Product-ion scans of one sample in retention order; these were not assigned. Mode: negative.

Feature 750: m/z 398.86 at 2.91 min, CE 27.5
x = [198.00, 198.99, 200.08];
abundance = [100, 73, 18];

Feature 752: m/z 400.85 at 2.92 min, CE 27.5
x = [198.08, 199.02, 200.01, 200.99];
abundance = [84, 83, 100, 82];

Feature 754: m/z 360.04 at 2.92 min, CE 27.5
x = [197.98, 269.94, 300.08, 312.02, 341.94];
abundance = [22, 100, 5, 52, 4];

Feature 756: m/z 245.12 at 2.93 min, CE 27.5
x = [201.17];
abundance = [100];

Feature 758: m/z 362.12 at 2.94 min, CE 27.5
x = [198.07, 199.15, 200.07, 269.99, 271.07, 271.98, 302.13, 313.05, 313.99, 344.04];
abundance = [6, 8, 24, 15, 51, 100, 7, 30, 56, 5];

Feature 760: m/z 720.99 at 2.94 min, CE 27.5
x = [270.03, 312.01, 359.99];
abundance = [23, 11, 100];

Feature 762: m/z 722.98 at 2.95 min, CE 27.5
x = [270.01, 270.99, 311.99, 360.07, 361.01, 362.06];
abundance = [26, 6, 11, 100, 42, 4];

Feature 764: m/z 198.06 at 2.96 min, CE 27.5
x = [180.92, 182.01];
abundance = [100, 6];

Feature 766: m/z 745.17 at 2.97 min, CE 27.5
x = [360.08, 384.13, 486.17, 493.13, 564.18, 565.10, 581.33, 582.21, 583.21, 653.30, 654.06, 655.07];
abundance = [4, 5, 5, 4, 5, 15, 7, 16, 26, 8, 38, 100];

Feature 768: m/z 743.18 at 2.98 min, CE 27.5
x = [292.04, 360.01, 491.15, 563.19, 581.10, 582.13, 653.06, 654.12];
abundance = [4, 5, 6, 18, 35, 5, 100, 10];

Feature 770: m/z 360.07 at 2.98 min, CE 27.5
x = [198.09, 270.01, 300.04, 312.05, 324.11, 341.99];
abundance = [21, 100, 5, 38, 6, 6];

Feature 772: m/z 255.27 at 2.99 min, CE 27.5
x = [211.18, 212.10, 240.08, 241.02, 255.12];
abundance = [5, 25, 100, 17, 6];

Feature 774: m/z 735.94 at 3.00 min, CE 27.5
x = [270.03, 312.09, 360.11];
abundance = [23, 8, 100];

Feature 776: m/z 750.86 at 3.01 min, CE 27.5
x = [255.08, 375.18];
abundance = [38, 100];

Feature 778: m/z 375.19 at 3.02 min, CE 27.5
x = [255.09];
abundance = [100];

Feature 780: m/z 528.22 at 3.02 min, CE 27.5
x = [334.11, 335.20, 366.21, 367.20, 390.16];
abundance = [35, 6, 100, 17, 7];

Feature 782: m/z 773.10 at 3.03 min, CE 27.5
x = [397.22, 457.02, 533.18, 535.22, 652.62, 653.29, 655.18];
abundance = [20, 12, 18, 7, 13, 100, 4];

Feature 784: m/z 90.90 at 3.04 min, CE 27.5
x = [58.97, 70.95, 89.00, 90.98];
abundance = [4, 6, 3, 100];

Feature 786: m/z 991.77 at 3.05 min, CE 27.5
x = [482.27, 483.36, 822.19, 827.65, 837.13, 876.87, 885.59, 967.08, 967.93, 968.80, 973.29, 974.35, 976.16, 977.13, 982.16];
abundance = [28, 10, 6, 7, 14, 7, 6, 22, 25, 7, 40, 30, 100, 50, 25];

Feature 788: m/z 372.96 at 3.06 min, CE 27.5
x = [241.17, 243.18, 255.03, 257.09, 258.16, 283.16, 285.16, 328.24, 355.14];
abundance = [93, 4, 100, 27, 4, 8, 5, 5, 7];

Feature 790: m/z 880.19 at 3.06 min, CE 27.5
x = [836.26, 837.16, 843.32, 849.17, 858.24, 859.19, 864.92, 865.68];
abundance = [21, 6, 12, 7, 100, 21, 9, 13];

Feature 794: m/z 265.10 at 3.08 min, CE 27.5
x = [152.04, 193.95, 195.04, 205.95];
abundance = [4, 100, 10, 12];

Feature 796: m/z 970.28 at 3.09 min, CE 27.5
x = [349.46, 737.13, 737.94, 745.84, 776.69, 786.07, 951.96, 952.56, 953.50, 960.93];
abundance = [4, 19, 8, 7, 5, 27, 57, 100, 15, 6];

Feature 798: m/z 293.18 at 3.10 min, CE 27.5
x = [249.05, 250.02];
abundance = [100, 13];

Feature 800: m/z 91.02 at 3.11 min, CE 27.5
x = [58.93, 70.93, 88.92, 90.91];
abundance = [4, 7, 4, 100];

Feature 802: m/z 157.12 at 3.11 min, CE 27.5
x = [99.00, 111.15, 113.07, 124.98, 139.05, 142.13, 157.05];
abundance = [1, 1, 5, 1, 4, 1, 100];

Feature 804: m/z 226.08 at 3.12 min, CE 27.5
x = [180.93, 181.98];
abundance = [100, 37];

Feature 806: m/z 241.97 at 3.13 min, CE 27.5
x = [224.90];
abundance = [100];

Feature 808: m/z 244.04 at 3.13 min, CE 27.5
x = [226.00, 227.06];
abundance = [7, 100];

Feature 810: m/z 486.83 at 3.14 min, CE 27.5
x = [225.03, 226.96, 241.96, 243.24, 244.00];
abundance = [7, 5, 100, 16, 86];

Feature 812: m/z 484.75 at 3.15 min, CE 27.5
x = [224.98, 241.94];
abundance = [5, 100];

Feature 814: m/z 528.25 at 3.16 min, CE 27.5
x = [334.17, 335.12, 366.17, 367.25, 390.12, 508.91, 510.03];
abundance = [31, 6, 100, 18, 4, 12, 6];

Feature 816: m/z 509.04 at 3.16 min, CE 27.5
x = [224.90, 226.07, 226.99, 241.96, 242.99, 243.94, 245.02];
abundance = [18, 5, 18, 100, 18, 92, 7];

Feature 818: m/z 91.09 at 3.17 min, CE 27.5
x = [59.02, 70.96, 89.01, 90.95];
abundance = [5, 8, 3, 100];

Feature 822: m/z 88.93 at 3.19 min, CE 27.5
x = [87.98, 89.01];
abundance = [8, 100];

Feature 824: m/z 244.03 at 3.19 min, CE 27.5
x = [225.19, 226.16, 226.92, 227.99];
abundance = [8, 16, 100, 9];

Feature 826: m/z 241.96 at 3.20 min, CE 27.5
x = [197.08, 224.92, 226.07];
abundance = [4, 100, 7];

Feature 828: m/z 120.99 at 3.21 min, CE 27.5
x = [76.97, 93.06, 120.93];
abundance = [2, 1, 100];

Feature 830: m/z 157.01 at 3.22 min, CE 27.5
x = [70.96, 98.95, 113.06, 127.03, 139.11, 157.04];
abundance = [1, 1, 7, 1, 5, 100];

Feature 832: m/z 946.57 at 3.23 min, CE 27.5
x = [482.27, 483.31, 898.57, 899.50, 916.41, 917.53, 928.50, 929.51];
abundance = [25, 7, 10, 5, 100, 51, 27, 14];

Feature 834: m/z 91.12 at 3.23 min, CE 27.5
x = [58.94, 71.02, 88.97, 91.04];
abundance = [5, 9, 3, 100];

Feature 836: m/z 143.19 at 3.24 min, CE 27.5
x = [86.95, 99.03, 102.81, 110.99, 114.09, 125.09, 142.95];
abundance = [1, 2, 1, 1, 1, 4, 100];

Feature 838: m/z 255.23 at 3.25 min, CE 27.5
x = [83.97, 138.89, 155.10, 169.16, 181.00, 182.92, 184.03, 184.91, 186.88, 192.16, 193.08, 194.00, 197.16, 210.22, 210.97, 212.08, 216.20, 223.24, 224.14, 226.16, 229.35, 234.09, 235.81, 237.12, 238.06, 240.03, 245.99, 255.11];
abundance = [6, 18, 9, 8, 47, 100, 6, 20, 6, 91, 17, 17, 6, 26, 32, 7, 6, 6, 6, 8, 7, 19, 27, 65, 24, 8, 12, 39];

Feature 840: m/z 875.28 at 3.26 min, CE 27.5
x = [693.09, 724.40, 743.24, 752.03, 753.86, 763.22, 764.10, 764.94, 776.17, 792.68, 794.19, 796.20, 803.62, 821.90, 825.59, 829.65, 843.79, 845.23, 849.58, 851.97, 853.99, 856.06, 856.82, 857.46, 858.42, 859.89, 865.07, 867.40];
abundance = [11, 13, 11, 15, 11, 22, 61, 100, 12, 32, 11, 14, 16, 23, 21, 19, 52, 17, 14, 26, 17, 30, 11, 62, 35, 23, 12, 11];

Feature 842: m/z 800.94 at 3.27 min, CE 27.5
x = [690.07, 690.97];
abundance = [100, 6];

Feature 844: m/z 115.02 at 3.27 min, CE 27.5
x = [59.01, 70.88, 96.80, 114.93];
abundance = [1, 3, 2, 100];

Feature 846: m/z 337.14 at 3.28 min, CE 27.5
x = [293.17, 294.16];
abundance = [100, 16];

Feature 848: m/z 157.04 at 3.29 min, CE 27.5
x = [58.98, 71.06, 111.14, 113.07, 113.98, 116.90, 124.83, 128.04, 129.15, 138.00, 138.96, 157.10];
abundance = [1, 1, 1, 8, 1, 1, 1, 1, 2, 1, 4, 100];

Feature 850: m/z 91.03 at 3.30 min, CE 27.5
x = [58.92, 70.90, 89.01, 91.00];
abundance = [4, 8, 3, 100];

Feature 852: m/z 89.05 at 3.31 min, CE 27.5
x = [88.85];
abundance = [100];

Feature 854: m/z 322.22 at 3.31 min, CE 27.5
x = [166.96, 203.21, 247.22, 260.17, 261.22, 277.11, 278.21, 279.14, 302.82, 304.10, 305.22];
abundance = [4, 7, 5, 21, 4, 7, 100, 16, 11, 87, 17];

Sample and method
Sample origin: Rattus norvegicus
Instrument: Thermo Q Exactive Orbitrap
Material: brain tissue
Method: negative mode, reversed phase C18-PFP
Sample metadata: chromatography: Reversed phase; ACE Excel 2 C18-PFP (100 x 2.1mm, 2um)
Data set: Cocaine administration and withdrawal
Accession: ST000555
